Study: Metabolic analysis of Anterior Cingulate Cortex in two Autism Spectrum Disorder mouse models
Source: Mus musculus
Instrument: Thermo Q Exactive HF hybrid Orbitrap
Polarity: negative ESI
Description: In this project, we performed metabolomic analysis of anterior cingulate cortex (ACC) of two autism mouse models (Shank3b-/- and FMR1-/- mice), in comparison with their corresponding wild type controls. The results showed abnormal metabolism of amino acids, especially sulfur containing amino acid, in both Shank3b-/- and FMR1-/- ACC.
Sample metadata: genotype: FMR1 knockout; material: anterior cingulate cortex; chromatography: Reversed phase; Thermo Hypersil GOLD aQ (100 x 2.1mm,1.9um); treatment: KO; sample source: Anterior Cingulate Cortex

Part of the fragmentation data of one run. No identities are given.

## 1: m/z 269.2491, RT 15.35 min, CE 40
214.8367[10]
269.2496[100]

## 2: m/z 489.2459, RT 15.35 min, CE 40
63.0024[30]
131.0140[64]
357.2286[34]
398.6535[36]
445.2386[42]
489.2485[100]

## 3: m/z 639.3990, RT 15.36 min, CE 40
73.0716[4]
73.9636[3]
224.9710[5]
302.2745[3]
302.3066[4]
363.1505[32]
379.1450[6]
395.1755[100]
418.7068[3]
623.3671[3]
639.3990[35]

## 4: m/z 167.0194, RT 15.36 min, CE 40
134.9932[20]
147.0255[100]
153.0040[28]

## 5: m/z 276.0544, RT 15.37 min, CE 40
130.0175[98]
131.0139[100]
144.0329[42]
145.0298[42]
153.2026[33]
209.1184[28]
232.0498[36]
276.0550[32]

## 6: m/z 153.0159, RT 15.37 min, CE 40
65.8891[4]
78.9591[6]
89.0023[4]
120.8731[4]
133.0097[100]
134.0094[5]
153.0162[17]

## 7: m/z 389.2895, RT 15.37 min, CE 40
74.0801[49]
105.0177[100]
145.0296[97]
221.1999[52]
283.2650[63]

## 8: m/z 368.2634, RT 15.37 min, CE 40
61.9888[45]
72.0978[28]
91.8974[24]
159.1685[31]
161.8247[27]
171.0043[28]
302.2975[100]
316.7686[29]

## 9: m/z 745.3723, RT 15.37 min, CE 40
53.0540[18]
78.9594[21]
139.9321[19]
193.9313[23]
281.2493[41]
282.2524[33]
302.3022[44]
304.6937[20]
318.8232[21]
423.1151[27]
501.0917[90]
545.0305[22]
685.3479[100]

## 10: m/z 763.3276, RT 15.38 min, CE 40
246.8404[9]
274.8818[100]
302.3060[22]
501.0954[28]
519.1016[25]

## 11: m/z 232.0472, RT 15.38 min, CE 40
59.0141[47]
71.0686[11]
107.9094[12]
142.9258[23]
143.9258[22]
194.0535[12]
204.0303[12]
232.0475[100]

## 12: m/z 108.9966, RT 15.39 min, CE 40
60.9752[7]
60.9828[3]
76.9703[100]
90.9861[6]
94.9810[19]
108.9967[31]

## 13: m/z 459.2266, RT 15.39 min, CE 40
59.0139[61]
96.9565[25]
172.1725[21]
201.1341[24]
205.8179[22]
214.9143[37]
270.9216[21]
283.2648[100]
302.2869[97]
441.1253[27]
459.2246[75]

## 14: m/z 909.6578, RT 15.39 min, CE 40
184.8305[19]
302.2807[73]
352.3412[18]
363.1507[33]
381.1594[100]
403.9145[18]
463.1402[19]
625.3794[91]
699.8399[22]

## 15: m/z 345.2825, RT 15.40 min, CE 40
101.1239[24]
105.9828[28]
190.9566[24]
300.0136[25]
302.2994[100]
310.1776[27]

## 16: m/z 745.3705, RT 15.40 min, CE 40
77.0264[19]
139.1482[17]
144.1545[23]
177.8669[21]
191.0547[19]
281.2504[28]
302.2864[54]
342.7690[20]
392.4503[18]
441.1221[36]
501.0913[45]
510.7961[19]
532.4233[21]
685.3456[100]
732.6012[23]

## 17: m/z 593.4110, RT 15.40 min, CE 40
65.0113[27]
87.0145[24]
182.9574[32]
248.0524[31]
302.2954[100]
563.7736[26]

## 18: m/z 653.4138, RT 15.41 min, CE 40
51.0502[17]
134.0094[19]
208.1252[18]
302.2965[100]
409.1925[61]
616.6159[18]
653.4088[24]

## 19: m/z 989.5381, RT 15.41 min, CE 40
302.2729[18]
302.3138[19]
378.7765[11]
391.3576[12]
501.0932[100]
727.2997[19]
745.3215[22]

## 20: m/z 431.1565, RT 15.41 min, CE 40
116.9292[100]
142.9257[89]
160.9366[69]
283.2656[69]
302.3101[79]

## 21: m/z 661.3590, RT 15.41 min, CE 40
80.9656[91]
129.9012[92]
134.8365[96]
254.9861[100]
440.3564[98]

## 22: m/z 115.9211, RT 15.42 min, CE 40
99.9261[39]
100.9264[1]
115.9210[100]

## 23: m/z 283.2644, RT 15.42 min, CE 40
283.1919[1]
283.2066[1]
283.2649[100]
283.3425[1]

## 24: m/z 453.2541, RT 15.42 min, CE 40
59.0140[100]
149.0094[7]
149.1180[6]
153.0318[4]
302.3048[14]
303.1833[6]
351.2407[4]
393.2343[20]
449.3629[4]

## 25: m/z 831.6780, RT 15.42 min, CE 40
127.9877[3]
172.1853[2]
283.2292[5]
283.2649[100]
302.2738[4]
302.3080[5]
519.6683[3]
547.3973[4]

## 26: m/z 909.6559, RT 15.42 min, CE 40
258.1977[10]
283.2625[11]
302.2983[20]
363.1478[30]
381.1597[100]
625.3861[81]

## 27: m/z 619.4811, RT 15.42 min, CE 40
52.5992[12]
54.4755[9]
56.1898[10]
66.2700[13]
283.2649[100]

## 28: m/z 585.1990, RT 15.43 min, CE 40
92.9118[24]
99.9260[63]
200.8610[100]
226.8610[20]
398.4121[21]

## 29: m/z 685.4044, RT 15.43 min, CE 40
144.9547[3]
210.9561[8]
283.2645[4]
302.2898[7]
347.1261[3]
363.1489[32]
365.1288[9]
381.1601[100]
423.1140[5]
425.0949[3]
441.1270[4]
459.1396[3]
499.3906[3]
625.3817[59]
630.4664[3]

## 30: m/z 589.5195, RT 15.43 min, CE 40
283.2650[100]
302.2886[39]
360.8341[9]
546.7922[11]
568.1114[11]
589.5235[56]

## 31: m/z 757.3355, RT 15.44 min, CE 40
103.8917[14]
115.9209[100]
130.9449[46]
302.3019[49]

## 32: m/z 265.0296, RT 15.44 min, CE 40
96.9605[17]
123.0784[11]
131.0140[19]
133.0096[100]
133.0197[14]
221.0257[27]
265.0322[25]

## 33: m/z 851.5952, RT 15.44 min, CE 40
68.0265[16]
74.0588[14]
100.8676[16]
302.2696[33]
302.3102[28]
343.6917[15]
345.9245[17]
346.0077[15]
347.2829[15]
363.1504[19]
417.8412[17]
437.1645[19]
485.3709[19]
607.3750[100]
851.5860[66]

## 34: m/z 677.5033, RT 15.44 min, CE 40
80.0892[26]
283.2657[100]
302.2722[60]
302.3083[66]

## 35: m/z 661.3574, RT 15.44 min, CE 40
69.1238[76]
101.1218[72]
144.6830[69]
383.6330[100]
436.4802[76]

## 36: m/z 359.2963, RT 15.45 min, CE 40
53.8939[4]
180.7882[4]
187.0692[5]
285.3067[4]
302.2755[5]
329.9831[5]
359.2966[100]

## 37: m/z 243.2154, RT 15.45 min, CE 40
67.9543[4]
68.9360[5]
101.1337[5]
124.8691[5]
127.1574[5]
133.9145[5]
140.9306[5]
141.9293[25]
142.9254[55]
181.1446[6]
227.1848[10]
243.2153[100]

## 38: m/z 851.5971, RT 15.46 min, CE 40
123.8948[16]
176.1254[18]
221.9668[19]
302.2759[25]
302.3096[38]
363.1505[22]
607.3723[100]
851.5925[69]

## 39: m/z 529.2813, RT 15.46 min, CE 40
116.9289[67]
139.0915[17]
302.2837[72]
370.2665[17]
529.2837[100]

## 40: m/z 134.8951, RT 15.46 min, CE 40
93.0351[1]
99.9264[5]
114.9815[1]
120.9769[1]
134.8950[100]
